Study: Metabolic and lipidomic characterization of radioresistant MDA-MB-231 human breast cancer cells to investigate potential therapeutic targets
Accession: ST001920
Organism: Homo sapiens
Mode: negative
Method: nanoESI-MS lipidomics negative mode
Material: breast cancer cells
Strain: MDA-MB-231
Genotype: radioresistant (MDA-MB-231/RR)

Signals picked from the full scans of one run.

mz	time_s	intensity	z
537.0	2	1.2e4	-
564.0	2	1.1e4	-
885.6	3	1.0e4	-
585.2	3	1.5e4	-
760.3	3	9.0e3	1
807.3	3	8.7e3	-
806.9	3	7.9e3	-
785.8	3	1.9e4	-
565.2	3	1.4e4	-
562.4	3	1.5e4	-
788.5	3	1.3e4	-
586.8	3	1.1e4	-
582.6	3	8.3e3	-
606.8	4	8.2e3	-
584.6	4	1.5e4	-
563.7	4	8.3e3	-
558.7	4	8.0e3	-
608.8	4	7.9e3	-
537.1	4	1.3e4	1
536.4	4	7.5e3	-
584.1	4	1.1e4	-
535.0	4	9.4e3	-
563.0	4	2.0e4	-
808.0	4	6.8e3	-
586.1	5	9.0e3	-
594.3	5	8.5e3	-
785.3	5	7.5e3	-
566.2	5	7.4e3	-
584.3	5	1.2e4	-
785.3	5	8.2e3	-
536.7	5	1.1e4	-
610.0	5	7.2e3	-
594.1	5	8.6e3	-
611.0	6	7.2e3	-
537.2	7	1.5e4	-
560.9	7	8.4e3	-
582.6	7	7.7e3	-
537.1	7	1.6e4	-
564.6	7	1.3e4	-
563.8	7	1.1e4	-
535.1	7	1.1e4	1
610.3	7	7.7e3	-
583.0	8	8.3e3	-
584.4	8	1.3e4	-
788.4	8	1.2e4	-
537.0	8	1.3e4	-
587.0	8	1.0e4	1
760.1	8	9.7e3	1
607.0	8	7.2e3	-
585.1	8	1.7e4	-
564.3	8	1.4e4	-
535.1	8	1.1e4	-
785.4	9	9.2e3	-
536.4	9	9.6e3	-
785.9	9	1.6e4	-
583.8	9	7.1e3	-
789.4	9	7.1e3	-
564.0	10	1.2e4	-
787.8	10	1.0e4	-
565.0	10	1.5e4	1
563.6	10	1.4e4	-
537.2	10	1.3e4	-
584.2	10	1.1e4	-
608.1	10	6.9e3	-
760.3	10	9.3e3	-
586.5	10	8.5e3	-
535.9	11	7.1e3	-
584.4	11	1.4e4	1
608.9	11	7.1e3	-
565.3	11	1.2e4	-
747.5	11	9.0e3	-
566.3	11	7.8e3	-
565.7	11	7.0e3	-
786.3	12	1.4e4	-
564.2	12	1.3e4	-
789.5	12	7.4e3	-
885.6	12	1.0e4	1
807.5	12	8.5e3	-
583.2	12	7.0e3	-
562.6	12	1.4e4	-
535.1	12	1.1e4	-
559.1	12	7.7e3	-
536.2	12	7.5e3	-
606.8	12	7.0e3	-
759.8	12	7.7e3	-
563.0	13	2.0e4	-
586.8	13	1.1e4	1
566.2	13	8.2e3	-
610.3	13	7.6e3	-
785.2	13	7.8e3	-
612.2	13	7.3e3	-
808.2	13	7.3e3	-
788.7	13	1.1e4	-
608.6	13	7.5e3	-
586.2	13	9.5e3	-
610.5	13	7.6e3	-
785.6	13	1.3e4	-
582.9	13	8.1e3	-
610.0	13	7.9e3	-
610.1	13	7.4e3	-
537.0	13	1.4e4	-
608.8	13	8.1e3	-
536.9	14	1.4e4	-
539.1	14	6.9e3	-
610.6	14	8.0e3	-
584.9	14	1.8e4	-
562.3	14	8.1e3	-
759.9	14	7.3e3	-
788.1	15	9.9e3	-
566.0	15	8.9e3	-
584.3	15	1.3e4	-
587.1	15	8.9e3	-
760.7	15	8.0e3	-
606.8	15	7.3e3	-
788.4	15	1.3e4	1
586.6	15	8.0e3	-
584.8	15	2.0e4	-
594.2	16	9.4e3	-
566.3	16	8.7e3	-
747.6	16	8.4e3	1
786.8	16	8.2e3	-
747.7	16	7.9e3	-
596.2	16	7.0e3	-
583.9	17	8.5e3	-
582.8	17	1.0e4	-
586.7	17	1.1e4	-
535.1	17	9.4e3	-
609.0	17	8.0e3	-
563.0	17	2.0e4	-
585.6	17	1.4e4	-
608.2	17	7.2e3	-
537.2	17	1.5e4	1
788.6	18	1.1e4	-
808.3	18	8.6e3	-
584.1	18	1.3e4	-
582.8	18	7.7e3	-
786.2	18	1.4e4	-
885.6	18	1.1e4	1
787.8	18	8.9e3	-
608.8	18	8.5e3	-
788.3	18	1.2e4	-
534.6	18	7.5e3	-
536.4	19	8.2e3	-
563.8	19	1.1e4	-
535.0	19	1.0e4	-
787.4	19	8.9e3	-
808.0	19	7.3e3	1
747.6	19	7.0e3	-
565.7	19	6.9e3	-
593.9	20	8.2e3	-
584.8	20	1.8e4	-
807.5	20	8.9e3	-
562.1	20	8.4e3	-
565.1	20	1.4e4	-
585.6	20	1.2e4	-
561.2	20	8.0e3	-
536.2	20	7.6e3	-
586.7	20	1.0e4	-
760.3	20	9.5e3	-
559.0	20	9.0e3	-
608.9	20	8.0e3	-
537.2	20	1.2e4	-
562.1	20	1.0e4	-
607.0	20	7.1e3	-
785.3	20	7.4e3	-
786.1	21	1.4e4	-
594.2	21	1.0e4	1
789.5	21	7.0e3	1
760.0	21	8.5e3	-
785.3	21	8.6e3	-
586.7	21	1.0e4	-
583.2	21	7.9e3	-
565.1	22	1.4e4	1
760.4	22	8.9e3	1
760.1	22	8.8e3	1
747.5	22	6.8e3	-
563.0	22	2.1e4	-
564.5	22	9.5e3	-
606.9	22	7.7e3	-
609.2	22	7.1e3	-
886.5	22	6.8e3	-
585.3	22	1.5e4	-
558.8	23	7.6e3	-
584.9	23	1.8e4	-
786.3	23	1.4e4	1
610.9	23	7.8e3	-
537.1	23	1.6e4	-
536.0	23	7.0e3	-
564.9	23	1.4e4	-
747.6	23	8.3e3	-
535.1	24	1.1e4	-
788.4	24	1.3e4	-
562.7	24	1.7e4	-
584.7	24	1.6e4	-
585.3	24	1.5e4	-
608.3	24	7.5e3	-
536.4	24	7.3e3	-
561.2	24	8.6e3	-
612.0	24	7.6e3	-
807.7	24	7.4e3	-
582.6	24	8.6e3	-
565.1	24	1.5e4	-
594.1	24	9.8e3	-
786.9	24	9.2e3	-
561.6	24	6.8e3	-
606.7	25	7.0e3	-
564.0	25	1.3e4	-
561.2	25	7.6e3	-
785.4	25	8.5e3	-
559.2	25	7.1e3	-
788.0	25	1.1e4	-
585.9	25	8.9e3	-
535.4	26	8.6e3	-
788.4	26	1.3e4	-
885.6	26	1.2e4	-
885.7	26	9.2e3	-
760.1	26	7.1e3	-
785.8	26	1.4e4	-
563.7	26	7.2e3	-
536.4	26	7.8e3	-
594.3	26	1.0e4	-
608.7	26	7.6e3	-
587.2	26	7.5e3	-
535.0	27	1.1e4	-
582.9	27	7.7e3	-
566.4	27	7.0e3	-
612.2	27	6.9e3	-
789.0	27	8.8e3	1
562.2	27	1.0e4	-
565.4	27	9.6e3	-
558.9	27	7.5e3	-
747.6	27	7.0e3	-
785.4	28	8.5e3	-
584.5	28	1.6e4	-
608.2	28	7.8e3	-
786.5	28	1.5e4	-
562.1	28	8.8e3	-
536.0	28	7.2e3	-
586.0	29	9.0e3	-
535.0	29	1.1e4	-
536.3	29	7.0e3	-
537.2	29	1.3e4	-
789.3	29	7.0e3	-
885.6	29	9.6e3	-
582.8	29	7.9e3	-
561.9	30	7.7e3	-
566.0	30	8.5e3	-
594.2	30	8.2e3	1
563.1	30	1.9e4	-
585.2	30	1.6e4	-
760.3	30	8.8e3	-
582.5	30	7.4e3	-
564.3	30	1.3e4	-
785.4	30	1.1e4	-
535.2	30	9.7e3	-
565.2	30	1.3e4	-
558.9	30	8.1e3	-
610.2	30	7.6e3	-
584.5	31	1.3e4	-
759.9	31	8.3e3	-
587.1	31	9.9e3	-
585.9	31	9.3e3	-
788.4	31	1.3e4	-
747.6	32	8.2e3	-
787.7	32	9.6e3	-
611.0	32	7.8e3	-
584.2	32	9.3e3	-
786.1	32	1.4e4	-
584.4	32	1.3e4	-
561.1	32	7.8e3	-
885.6	32	1.1e4	-
789.5	32	7.0e3	1
789.3	33	9.1e3	1
747.6	33	7.9e3	-
807.9	33	7.4e3	-
760.3	33	9.1e3	-
583.1	33	7.5e3	-
563.0	33	1.9e4	-
594.1	33	8.7e3	-
887.6	33	8.0e3	-
586.1	33	9.1e3	-
609.2	33	8.0e3	-
562.2	33	7.6e3	-
536.3	33	6.8e3	-
610.4	34	7.1e3	-
563.7	34	1.2e4	-
885.5	34	1.0e4	-
536.7	34	9.9e3	-
788.2	34	1.0e4	-
608.7	34	7.8e3	-
583.2	34	7.8e3	-
608.9	34	7.5e3	-
788.6	34	1.0e4	-
537.0	34	1.4e4	-
885.7	35	9.5e3	-
558.8	35	7.3e3	-
565.1	35	1.3e4	-
610.7	35	8.2e3	-
760.5	36	8.6e3	-
747.5	36	7.7e3	-
535.1	36	1.1e4	-
586.9	36	1.1e4	-
584.2	36	1.2e4	-
561.9	36	1.0e4	-
718.5	36	7.6e3	-
564.7	36	1.3e4	-
583.2	36	8.0e3	-
536.9	36	1.3e4	1
562.1	36	1.0e4	-
786.1	36	1.4e4	1
607.1	36	6.9e3	-
566.1	37	7.9e3	1
808.1	37	7.9e3	-
885.5	37	9.3e3	1
787.6	37	1.0e4	-
584.4	37	1.2e4	-
536.2	37	7.5e3	-
564.3	37	1.2e4	-
585.7	37	8.9e3	-
582.4	38	7.7e3	-
562.2	38	8.9e3	-
760.1	38	8.2e3	-
565.0	38	1.4e4	1
586.5	38	8.0e3	-
785.4	38	9.5e3	-
788.3	38	1.3e4	-
561.9	38	8.0e3	-
582.8	38	7.5e3	-
536.4	38	7.5e3	-
612.0	38	7.4e3	-
585.8	38	8.7e3	-
535.1	39	1.0e4	-
585.2	39	1.4e4	-
594.1	39	8.9e3	-
584.5	39	1.4e4	-
609.2	39	7.5e3	-
786.1	39	1.4e4	-
564.2	39	1.4e4	-
786.8	39	1.2e4	-
608.3	39	7.2e3	-
564.0	40	1.3e4	-
566.1	40	7.7e3	-
807.9	40	7.0e3	-
610.2	40	8.4e3	-
760.2	40	9.1e3	-
584.9	40	1.6e4	-
785.3	40	7.9e3	-
759.9	40	6.9e3	-
564.3	41	1.2e4	-
885.5	41	1.1e4	-
586.6	41	8.4e3	-
789.5	41	8.2e3	-
584.6	41	1.4e4	-
563.8	41	1.0e4	-
787.0	41	9.0e3	-
566.1	41	8.0e3	-
748.5	41	6.8e3	-
584.0	41	9.4e3	-
785.3	41	8.4e3	-
807.7	41	8.4e3	-
566.0	41	7.5e3	-
594.4	41	7.4e3	-
583.0	41	8.3e3	-
559.0	41	8.0e3	-
747.5	41	7.7e3	-
594.3	42	9.0e3	-
582.4	42	7.8e3	-
760.4	42	9.3e3	-
564.5	42	1.0e4	-
559.3	42	7.6e3	-
609.3	42	7.1e3	-
563.1	42	2.0e4	-
537.1	42	1.3e4	1
788.4	42	1.3e4	-
885.6	42	1.1e4	-
610.5	42	8.1e3	-
584.3	42	1.1e4	-
608.4	42	7.3e3	-
587.1	43	9.6e3	-
535.1	43	1.2e4	-
606.9	43	7.3e3	-
565.0	43	1.3e4	-
785.3	44	1.0e4	-
807.4	44	6.8e3	-
562.4	44	8.8e3	-
535.1	44	1.1e4	-
785.9	44	1.3e4	-
585.0	44	1.7e4	1
586.8	45	9.4e3	-
559.2	45	6.7e3	-
564.1	45	1.3e4	-
747.6	45	8.0e3	-
760.0	45	7.9e3	-
786.2	45	1.3e4	-
787.6	45	1.0e4	-
586.1	45	8.9e3	-
788.6	45	1.0e4	-
585.2	46	1.6e4	-
565.0	46	1.3e4	-
584.6	46	1.6e4	-
